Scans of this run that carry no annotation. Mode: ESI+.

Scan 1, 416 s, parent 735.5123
  peak 193.0510 I=2.98
  peak 257.1622 I=0.88
  peak 377.2652 I=1.17
  peak 419.2732 I=0.89
  peak 731.5875 I=1.06
  peak 732.5748 I=1.15
  peak 733.4874 I=1.00
  peak 733.5429 I=1.03
  peak 733.5834 I=1.03
  peak 735.5203 I=100.00

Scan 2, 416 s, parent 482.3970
  peak 89.0579 I=4.43
  peak 133.0832 I=14.05
  peak 177.1123 I=6.46
  peak 283.1728 I=100.00
  peak 284.1785 I=12.41
  peak 465.3733 I=12.68
  peak 466.3807 I=4.27
  peak 482.4032 I=25.27

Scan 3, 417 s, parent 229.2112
  peak 83.0844 I=9.48
  peak 89.0573 I=22.97
  peak 117.0873 I=11.27
  peak 139.0477 I=5.16
  peak 139.1076 I=2.11
  peak 186.9563 I=5.69
  peak 187.1673 I=13.90
  peak 188.1031 I=4.74
  peak 214.1705 I=9.59
  peak 229.2133 I=100.00

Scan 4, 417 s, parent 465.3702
  peak 89.0574 I=12.10
  peak 133.0838 I=15.61
  peak 177.1115 I=15.12
  peak 195.1249 I=4.39
  peak 239.1431 I=10.24
  peak 283.1741 I=100.00
  peak 284.1775 I=16.14
  peak 465.3739 I=3.76

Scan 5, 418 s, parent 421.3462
  peak 133.0818 I=23.67
  peak 177.1152 I=10.36
  peak 180.9703 I=8.38
  peak 239.1499 I=100.00
  peak 240.1615 I=16.37
  peak 241.1532 I=14.79
  peak 301.2654 I=8.58
  peak 313.8012 I=9.86
  peak 366.1164 I=7.40
  peak 421.3520 I=14.79

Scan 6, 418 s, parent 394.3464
  peak 133.0825 I=25.59
  peak 151.0815 I=5.60
  peak 195.1218 I=100.00
  peak 196.1225 I=16.88
  peak 232.0873 I=7.29
  peak 254.2157 I=8.44
  peak 267.1138 I=5.54
  peak 272.2598 I=6.68
  peak 354.2863 I=5.74
  peak 377.3197 I=22.01

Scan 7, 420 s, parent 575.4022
  peak 83.0872 I=4.50
  peak 133.0851 I=6.28
  peak 205.1436 I=4.71
  peak 228.1223 I=8.51
  peak 335.2451 I=4.85
  peak 477.2711 I=4.53
  peak 557.4008 I=3.70
  peak 573.3011 I=8.30
  peak 573.3622 I=6.31
  peak 575.4092 I=100.00

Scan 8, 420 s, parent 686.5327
  peak 103.0850 I=9.28
  peak 147.1011 I=9.14
  peak 229.2135 I=18.90
  peak 277.2395 I=7.50
  peak 353.2851 I=7.37
  peak 359.1906 I=8.80
  peak 669.5223 I=15.28
  peak 683.4204 I=7.78
  peak 684.4813 I=12.55
  peak 686.5364 I=100.00

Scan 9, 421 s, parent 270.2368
  peak 89.0566 I=5.45
  peak 95.0836 I=4.44
  peak 95.1107 I=6.36
  peak 125.1300 I=3.56
  peak 193.1824 I=3.46
  peak 211.2035 I=41.80
  peak 212.2109 I=5.45
  peak 229.2131 I=100.00
  peak 230.2178 I=13.64
  peak 247.2254 I=5.25

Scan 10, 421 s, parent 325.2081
  peak 95.0669 I=48.95
  peak 99.0435 I=29.13
  peak 127.1084 I=100.00
  peak 151.1468 I=30.37
  peak 175.1415 I=40.92
  peak 301.1407 I=27.86
  peak 302.2358 I=33.76
  peak 303.1799 I=30.37
  peak 307.2614 I=26.59
  peak 325.2083 I=48.54

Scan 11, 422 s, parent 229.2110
  peak 85.0977 I=11.38
  peak 89.0620 I=3.74
  peak 117.0891 I=4.61
  peak 123.1216 I=5.08
  peak 125.1050 I=3.33
  peak 142.9845 I=4.56
  peak 148.0869 I=5.38
  peak 189.1125 I=3.07
  peak 211.2049 I=5.23
  peak 229.2141 I=100.00

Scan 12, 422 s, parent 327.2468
  peak 127.0945 I=8.44
  peak 187.1408 I=10.35
  peak 205.0277 I=6.07
  peak 252.1182 I=6.86
  peak 285.1650 I=10.80
  peak 289.2595 I=9.90
  peak 291.0856 I=10.35
  peak 310.2759 I=5.74
  peak 325.1956 I=8.78
  peak 327.2516 I=100.00

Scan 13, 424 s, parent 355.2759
  peak 89.0717 I=3.24
  peak 99.0596 I=4.39
  peak 113.0761 I=4.98
  peak 127.0910 I=4.45
  peak 192.1792 I=3.27
  peak 245.2278 I=4.74
  peak 313.2964 I=3.62
  peak 331.3033 I=11.19
  peak 332.3069 I=5.33
  peak 355.2794 I=100.00

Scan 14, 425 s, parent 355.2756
  peak 95.0826 I=4.54
  peak 133.1266 I=5.04
  peak 147.0785 I=7.23
  peak 171.1180 I=5.27
  peak 268.9663 I=5.55
  peak 273.8817 I=5.38
  peak 275.1507 I=5.49
  peak 331.2978 I=17.53
  peak 353.2708 I=4.59
  peak 355.2806 I=100.00

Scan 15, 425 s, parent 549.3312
  peak 89.0577 I=20.61
  peak 103.0730 I=8.70
  peak 133.0833 I=12.12
  peak 147.0983 I=6.01
  peak 177.1075 I=9.38
  peak 210.1157 I=7.64
  peak 229.2111 I=8.65
  peak 475.2734 I=5.90
  peak 546.3839 I=11.59
  peak 547.3608 I=100.00

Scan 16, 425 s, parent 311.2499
  peak 81.0193 I=17.79
  peak 143.0127 I=100.00
  peak 149.0929 I=30.49
  peak 209.1165 I=54.24
  peak 251.2338 I=49.15
  peak 282.9033 I=34.73

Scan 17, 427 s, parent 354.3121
  peak 113.0747 I=28.05
  peak 121.0993 I=16.24
  peak 125.1303 I=16.45
  peak 197.1097 I=16.67
  peak 295.2777 I=27.84
  peak 313.2567 I=19.83
  peak 313.2950 I=49.57
  peak 331.3036 I=100.00
  peak 331.3437 I=24.67
  peak 332.3059 I=42.81

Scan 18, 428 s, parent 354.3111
  peak 87.0382 I=9.05
  peak 99.0594 I=14.25
  peak 113.0770 I=12.57
  peak 170.1510 I=9.25
  peak 179.1057 I=8.94
  peak 313.2998 I=16.42
  peak 331.2973 I=80.96
  peak 332.3020 I=29.32
  peak 338.3388 I=15.80
  peak 354.3146 I=100.00

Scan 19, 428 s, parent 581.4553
  peak 127.1428 I=59.62
  peak 133.0894 I=47.00
  peak 145.1219 I=31.13
  peak 185.1857 I=100.00
  peak 229.2129 I=36.13
  peak 243.2324 I=58.25
  peak 287.2563 I=53.03
  peak 403.3434 I=32.52
  peak 457.3415 I=41.36
  peak 581.4612 I=83.74

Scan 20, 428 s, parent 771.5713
  peak 133.0918 I=32.05
  peak 185.1844 I=52.21
  peak 229.2166 I=82.74
  peak 249.1678 I=20.92
  peak 273.2397 I=36.47
  peak 287.2566 I=30.89
  peak 554.4307 I=22.07
  peak 767.5427 I=34.75
  peak 768.5270 I=100.00
  peak 769.5040 I=51.64

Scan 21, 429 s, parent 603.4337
  peak 89.0645 I=33.76
  peak 221.1645 I=32.47
  peak 269.1832 I=31.21
  peak 277.2018 I=33.44
  peak 327.1454 I=28.98
  peak 351.1799 I=32.47
  peak 483.3587 I=44.89
  peak 500.3608 I=30.56
  peak 523.3560 I=58.28
  peak 563.3752 I=100.00

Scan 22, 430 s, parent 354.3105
  peak 95.0152 I=18.93
  peak 103.0597 I=16.12
  peak 214.9941 I=14.56
  peak 219.0314 I=16.75
  peak 235.0950 I=12.21
  peak 242.0451 I=13.46
  peak 313.2840 I=26.92
  peak 331.2183 I=12.68
  peak 331.3032 I=100.00
  peak 332.2983 I=25.20

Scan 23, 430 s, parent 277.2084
  peak 179.1077 I=10.33
  peak 211.9900 I=16.17
  peak 237.2165 I=16.17
  peak 277.2070 I=100.00

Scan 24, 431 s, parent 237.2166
  peak 95.0809 I=85.40
  peak 97.1085 I=51.81
  peak 123.1138 I=67.13
  peak 135.1168 I=54.00
  peak 163.1477 I=99.25
  peak 195.1729 I=29.91
  peak 219.2102 I=100.00
  peak 226.0374 I=69.31
  peak 227.0550 I=45.26

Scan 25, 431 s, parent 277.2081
  peak 91.0631 I=60.33
  peak 167.9096 I=100.00
  peak 194.0829 I=52.69
  peak 197.0766 I=59.56
  peak 197.9874 I=67.20
  peak 216.0663 I=44.28
  peak 219.2163 I=35.90
  peak 233.1304 I=41.24

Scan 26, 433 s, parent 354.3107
  peak 99.0600 I=41.86
  peak 201.0204 I=52.03
  peak 215.0203 I=27.32
  peak 219.0282 I=36.04
  peak 228.1215 I=38.65
  peak 313.2870 I=93.02
  peak 314.2974 I=54.04
  peak 331.3030 I=100.00
  peak 332.3143 I=73.83
  peak 352.2542 I=32.55

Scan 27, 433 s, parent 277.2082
  peak 109.1029 I=4.34
  peak 178.0706 I=4.85
  peak 221.1154 I=5.66
  peak 237.1456 I=5.88
  peak 248.1428 I=3.38
  peak 258.2527 I=5.88
  peak 277.2117 I=100.00

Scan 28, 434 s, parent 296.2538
  peak 143.1056 I=15.43
  peak 149.1314 I=13.43
  peak 153.1225 I=28.86
  peak 163.1465 I=23.54
  peak 181.1597 I=13.51
  peak 199.1636 I=11.25
  peak 219.2070 I=40.89
  peak 237.2199 I=54.49
  peak 238.2265 I=12.29
  peak 255.2280 I=100.00

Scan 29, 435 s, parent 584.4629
  peak 87.0419 I=8.79
  peak 101.0565 I=10.41
  peak 133.0858 I=25.65
  peak 177.1111 I=20.79
  peak 221.1353 I=8.84
  peak 265.1690 I=7.85
  peak 327.2009 I=14.63
  peak 371.2262 I=100.00
  peak 372.2276 I=11.75
  peak 567.4452 I=14.16

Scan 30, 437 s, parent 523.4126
  peak 89.0573 I=12.31
  peak 117.0915 I=8.13
  peak 133.0840 I=12.95
  peak 177.1083 I=11.79
  peak 213.1011 I=6.91
  peak 272.1865 I=7.55
  peak 283.1709 I=10.11
  peak 327.1987 I=100.00
  peak 373.2117 I=7.49
  peak 481.3560 I=7.67

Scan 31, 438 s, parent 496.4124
  peak 89.0641 I=6.60
  peak 133.0853 I=23.63
  peak 177.1115 I=5.26
  peak 239.1425 I=6.60
  peak 283.1729 I=100.00
  peak 284.1761 I=18.42
  peak 479.3957 I=20.14
  peak 480.3940 I=8.48
  peak 494.5625 I=71.92
  peak 496.4129 I=51.66

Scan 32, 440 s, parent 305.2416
  peak 135.1145 I=14.16
  peak 149.1304 I=13.72
  peak 163.1461 I=24.57
  peak 177.1596 I=11.48
  peak 181.1173 I=16.07
  peak 259.2409 I=100.00
  peak 260.2477 I=11.41
  peak 269.2257 I=8.54
  peak 287.2363 I=19.63
  peak 303.2257 I=14.20

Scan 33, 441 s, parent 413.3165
  peak 125.1289 I=60.52
  peak 147.0997 I=100.00
  peak 163.1098 I=52.64
  peak 177.1661 I=41.58
  peak 183.1143 I=40.54
  peak 224.0300 I=36.86
  peak 337.2046 I=31.58
  peak 355.2088 I=51.08
  peak 410.2867 I=36.86
  peak 411.2751 I=38.96

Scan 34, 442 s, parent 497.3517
  peak 89.0567 I=3.03
  peak 273.2397 I=3.64
  peak 283.1718 I=3.53
  peak 479.3965 I=15.28
  peak 479.4499 I=3.43
  peak 480.4016 I=6.93
  peak 494.5602 I=13.73
  peak 495.3424 I=3.63
  peak 495.5685 I=6.43
  peak 497.3585 I=100.00

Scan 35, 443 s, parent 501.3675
  peak 109.1102 I=4.54
  peak 161.1136 I=3.43
  peak 229.2141 I=4.82
  peak 258.1972 I=3.16
  peak 323.2263 I=3.00
  peak 382.2590 I=3.13
  peak 480.2299 I=3.13
  peak 498.3632 I=4.35
  peak 499.3608 I=4.79
  peak 501.3736 I=100.00

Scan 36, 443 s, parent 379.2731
  peak 135.1163 I=53.97
  peak 149.1322 I=100.00
  peak 178.8795 I=50.00
  peak 207.1309 I=52.64
  peak 238.0367 I=42.10
  peak 251.1222 I=34.89
  peak 287.2415 I=55.92
  peak 337.1651 I=67.13
  peak 342.1854 I=46.06
  peak 361.2317 I=38.16

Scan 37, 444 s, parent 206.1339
  peak 76.0723 I=10.76
  peak 86.0599 I=13.27
  peak 103.0545 I=10.26
  peak 124.0693 I=10.39
  peak 188.1266 I=11.89
  peak 206.1374 I=100.00

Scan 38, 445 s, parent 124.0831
  peak 123.0857 I=16.60
  peak 124.0836 I=100.00
  peak 124.5229 I=2.50

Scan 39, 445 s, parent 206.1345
  peak 76.0726 I=17.92
  peak 83.0465 I=2.56
  peak 152.1047 I=8.96
  peak 170.1322 I=23.58
  peak 188.1354 I=20.10
  peak 206.1360 I=100.00

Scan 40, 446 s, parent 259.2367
  peak 125.1302 I=3.98
  peak 133.0980 I=3.07
  peak 135.1157 I=9.58
  peak 149.1301 I=3.13
  peak 177.1618 I=100.00
  peak 178.1667 I=20.07
  peak 189.1618 I=73.10
  peak 190.1645 I=9.08
  peak 203.1762 I=3.57
  peak 259.2400 I=95.26

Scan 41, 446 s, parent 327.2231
  peak 137.0909 I=13.22
  peak 138.1300 I=13.22
  peak 177.1655 I=15.91
  peak 235.2412 I=13.22
  peak 259.2367 I=17.63
  peak 263.1899 I=10.35
  peak 270.1522 I=19.73
  peak 282.0597 I=19.54
  peak 325.2657 I=100.00
  peak 327.2256 I=97.90

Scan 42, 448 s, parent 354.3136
  peak 97.0869 I=4.79
  peak 99.0623 I=4.27
  peak 102.0408 I=4.63
  peak 198.1743 I=4.74
  peak 275.2397 I=5.83
  peak 295.2769 I=5.05
  peak 313.2876 I=5.67
  peak 331.2992 I=31.18
  peak 332.3025 I=16.97
  peak 354.3188 I=100.00

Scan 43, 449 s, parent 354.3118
  peak 107.0545 I=9.71
  peak 113.0739 I=11.52
  peak 121.0651 I=11.91
  peak 131.0913 I=10.87
  peak 228.1215 I=11.78
  peak 275.0215 I=11.01
  peak 311.2717 I=9.71
  peak 313.2939 I=18.39
  peak 331.3023 I=100.00
  peak 350.3363 I=10.23

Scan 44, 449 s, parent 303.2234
  peak 136.0313 I=4.50
  peak 177.1635 I=26.12
  peak 179.1037 I=25.54
  peak 203.1763 I=27.64
  peak 259.2424 I=100.00
  peak 287.2295 I=17.11
  peak 301.1104 I=17.42
  peak 303.2257 I=69.68

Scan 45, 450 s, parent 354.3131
  peak 115.0570 I=7.76
  peak 117.0738 I=8.94
  peak 145.1001 I=14.00
  peak 162.0986 I=7.84
  peak 228.1158 I=7.25
  peak 313.2881 I=18.97
  peak 331.2975 I=77.73
  peak 331.3395 I=7.59
  peak 332.3001 I=11.21
  peak 354.3183 I=100.00

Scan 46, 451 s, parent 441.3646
  peak 95.0836 I=45.98
  peak 109.0987 I=100.00
  peak 123.1130 I=52.93
  peak 149.1320 I=50.84
  peak 167.1025 I=49.88
  peak 191.1795 I=87.91
  peak 203.1765 I=84.29
  peak 205.1920 I=66.40
  peak 219.2097 I=49.88
  peak 235.1656 I=59.85

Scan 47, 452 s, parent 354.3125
  peak 99.0601 I=8.07
  peak 129.0700 I=8.18
  peak 131.0856 I=8.48
  peak 147.0798 I=12.72
  peak 185.0892 I=6.01
  peak 243.2149 I=6.18
  peak 313.2928 I=19.62
  peak 331.2989 I=55.37
  peak 336.3292 I=6.60
  peak 354.3169 I=100.00

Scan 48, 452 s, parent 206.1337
  peak 96.0607 I=14.20
  peak 123.1139 I=34.69
  peak 135.1146 I=11.04
  peak 161.0887 I=13.09
  peak 170.1159 I=38.16
  peak 171.1144 I=10.25
  peak 188.1206 I=7.73
  peak 188.2276 I=4.57
  peak 206.1348 I=100.00

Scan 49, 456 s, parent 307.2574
  peak 129.0907 I=72.45
  peak 135.9221 I=50.00
  peak 147.1144 I=100.00
  peak 153.0002 I=58.35
  peak 164.9170 I=47.44
  peak 178.1281 I=47.44
  peak 193.1852 I=53.85
  peak 247.2009 I=57.69
  peak 266.2797 I=50.66
  peak 290.8963 I=57.69

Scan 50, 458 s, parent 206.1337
  peak 95.0806 I=12.83
  peak 113.0563 I=7.19
  peak 170.1138 I=10.95
  peak 188.1282 I=25.66
  peak 206.1371 I=100.00

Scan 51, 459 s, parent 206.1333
  peak 102.0534 I=17.63
  peak 124.0868 I=11.55
  peak 135.9699 I=7.56
  peak 188.1259 I=9.78
  peak 206.1364 I=100.00

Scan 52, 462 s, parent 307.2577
  peak 109.0985 I=5.84
  peak 110.1021 I=5.05
  peak 137.0936 I=7.09
  peak 161.0942 I=6.24
  peak 161.1284 I=8.96
  peak 165.1254 I=5.44
  peak 178.1678 I=4.71
  peak 201.1586 I=10.72
  peak 233.1895 I=6.63
  peak 307.2617 I=100.00

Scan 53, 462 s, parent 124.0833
  peak 123.0895 I=11.27
  peak 123.9635 I=3.08
  peak 124.0366 I=5.81
  peak 124.0853 I=100.00

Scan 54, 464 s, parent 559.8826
  peak 127.1514 I=47.38
  peak 133.0818 I=100.00
  peak 185.1906 I=71.09
  peak 188.0981 I=46.88
  peak 221.1366 I=43.17
  peak 229.0356 I=56.33
  peak 300.0594 I=50.00
  peak 391.1919 I=47.38
  peak 433.2277 I=43.71
  peak 559.8876 I=73.17

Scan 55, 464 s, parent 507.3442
  peak 89.0578 I=49.44
  peak 133.0837 I=100.00
  peak 177.1118 I=65.77
  peak 289.2361 I=29.15
  peak 392.2014 I=27.15
  peak 425.2716 I=29.37
  peak 459.2820 I=25.83
  peak 465.2644 I=27.15
  peak 504.3253 I=26.27
  peak 505.8210 I=28.03

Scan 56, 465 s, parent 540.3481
  peak 160.1412 I=12.95
  peak 219.1596 I=11.89
  peak 255.2358 I=11.36
  peak 275.2386 I=12.95
  peak 373.0920 I=19.68
  peak 481.3580 I=21.13
  peak 537.8869 I=18.63
  peak 538.3658 I=17.43
  peak 538.5870 I=12.41
  peak 540.3530 I=100.00

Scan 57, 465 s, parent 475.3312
  peak 89.0567 I=24.22
  peak 99.1177 I=10.50
  peak 133.0842 I=58.15
  peak 177.1119 I=39.50
  peak 199.1259 I=16.21
  peak 221.1340 I=16.21
  peak 225.2533 I=10.37
  peak 265.1569 I=11.30
  peak 362.2232 I=17.94
  peak 475.3379 I=100.00

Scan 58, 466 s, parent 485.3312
  peak 103.0723 I=32.84
  peak 133.0851 I=38.28
  peak 166.0869 I=25.44
  peak 188.1086 I=27.42
  peak 232.1252 I=34.81
  peak 313.3022 I=44.43
  peak 377.2045 I=33.57
  peak 409.3538 I=28.88
  peak 482.3625 I=36.79
  peak 483.3780 I=100.00

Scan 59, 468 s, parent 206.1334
  peak 76.0732 I=8.87
  peak 102.0519 I=11.66
  peak 147.0536 I=8.02
  peak 152.1009 I=6.56
  peak 188.0748 I=9.11
  peak 206.1370 I=100.00

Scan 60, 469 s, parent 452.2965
  peak 89.0580 I=9.38
  peak 98.9822 I=11.44
  peak 102.0609 I=7.75
  peak 133.0857 I=14.98
  peak 144.0743 I=9.22
  peak 200.1270 I=6.79
  peak 329.1863 I=7.60
  peak 407.2539 I=6.27
  peak 435.3354 I=5.54
  peak 452.3022 I=100.00

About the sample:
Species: Homo sapiens
MS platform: maXis
Preparation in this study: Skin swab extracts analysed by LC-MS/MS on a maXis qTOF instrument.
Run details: material: skin swab extract
Title: skin swabs
